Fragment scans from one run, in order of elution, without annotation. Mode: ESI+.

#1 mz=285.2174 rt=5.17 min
81.0701 370
95.0492 427
97.0648 435
99.0441 470
107.0855 377
109.0649 451
123.0805 413
133.1011 368
161.0962 418
167.1067 365
179.1067 499
193.1223 601
203.1066 370
207.1016 418
210.0374 539
221.1171 912
224.1647 626
231.1380 380
249.1128 833
249.1493 609
267.1221 947
285.2188 999

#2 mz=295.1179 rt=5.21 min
84.0809 379
95.0491 291
99.0441 533
109.0648 330
109.1013 325
121.0649 318
125.0961 313
169.0496 329
175.1118 284
189.0910 435
203.1065 467
217.0851 311
217.1222 429
231.1013 631
231.1370 380
235.0956 296
249.1123 803
259.0967 385
259.1332 482
277.1074 683
277.1435 683
295.1166 999

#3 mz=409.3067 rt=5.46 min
93.0699 580
95.0491 872
95.0857 630
97.0649 579
105.0700 589
107.0856 897
109.0649 899
109.1014 658
119.0857 678
121.1012 587
123.0805 751
133.1010 627
149.0961 614
161.0963 641
205.1224 968
283.2006 720
327.1593 643
345.1332 586
345.1725 915
373.1658 885
374.1678 593
391.1767 999

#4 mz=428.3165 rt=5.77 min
85.0286 72
95.0491 85
95.0855 53
99.0441 60
107.0854 86
109.0649 61
123.0804 66
135.0804 70
137.0961 54
151.0753 56
153.0908 54
163.0754 57
181.0858 58
347.1489 90
365.1595 80
375.1433 75
375.1808 63
393.1535 144
393.1922 61
410.1660 52
411.1625 67
428.3155 999

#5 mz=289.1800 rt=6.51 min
81.0701 252
95.0855 305
99.0441 286
105.0698 266
107.0855 273
109.0648 348
119.0855 292
133.1011 305
135.0804 250
145.1011 311
157.1014 272
161.0962 244
173.0962 269
187.1116 324
229.1209 258
229.1573 260
231.1376 309
257.1648 491
271.1008 288
271.1349 318
271.1695 592
289.1825 999

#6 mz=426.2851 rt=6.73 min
81.0701 181
85.0285 184
93.0700 152
95.0492 150
95.0855 182
105.0699 141
107.0855 241
109.0649 135
109.1012 211
119.0855 161
120.0655 132
121.1012 169
131.0856 178
133.1012 237
135.0804 122
145.1012 153
149.0961 145
187.1480 125
188.1281 218
373.1642 139
391.1743 234
426.2896 999

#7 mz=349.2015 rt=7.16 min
81.0700 251
93.0699 281
95.0492 287
95.0855 237
99.0440 278
107.0855 368
109.0648 301
109.1012 239
119.0855 274
121.1011 245
123.0803 256
135.0803 266
145.1011 244
149.0961 242
159.1169 219
161.0961 221
285.1849 224
313.1798 284
317.1119 281
331.1534 321
331.1906 405
349.1987 999

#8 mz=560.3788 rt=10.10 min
81.0700 196
93.0699 191
95.0491 176
95.0855 202
99.0441 122
104.1070 148
105.0699 156
107.0855 218
109.0649 166
109.1012 185
119.0854 156
121.1011 161
123.0805 124
131.0856 110
133.1011 161
135.0804 121
145.1012 151
147.1169 142
149.0963 131
157.1013 116
159.1169 121
560.3778 999

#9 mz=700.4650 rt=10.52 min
81.0700 641
86.0963 493
93.0698 510
95.0491 717
95.0854 696
105.0700 508
107.0855 642
109.0649 455
109.1011 660
119.0855 553
120.0808 999
121.1011 522
133.1011 507
145.1013 476
165.1271 621
184.0735 408
199.1450 563
203.1398 570
237.1843 463
300.1952 408
318.2066 732
417.2757 523

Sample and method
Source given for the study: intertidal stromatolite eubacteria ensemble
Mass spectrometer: Q Exactive
Study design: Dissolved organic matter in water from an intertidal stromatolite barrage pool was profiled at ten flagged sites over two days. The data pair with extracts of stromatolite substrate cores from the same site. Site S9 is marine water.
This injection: setting: stromatolite barrage pool; material: pool water (dissolved organic matter); method: C18 reverse phase, positive ESI, Q Exactive; site: S7
Dataset: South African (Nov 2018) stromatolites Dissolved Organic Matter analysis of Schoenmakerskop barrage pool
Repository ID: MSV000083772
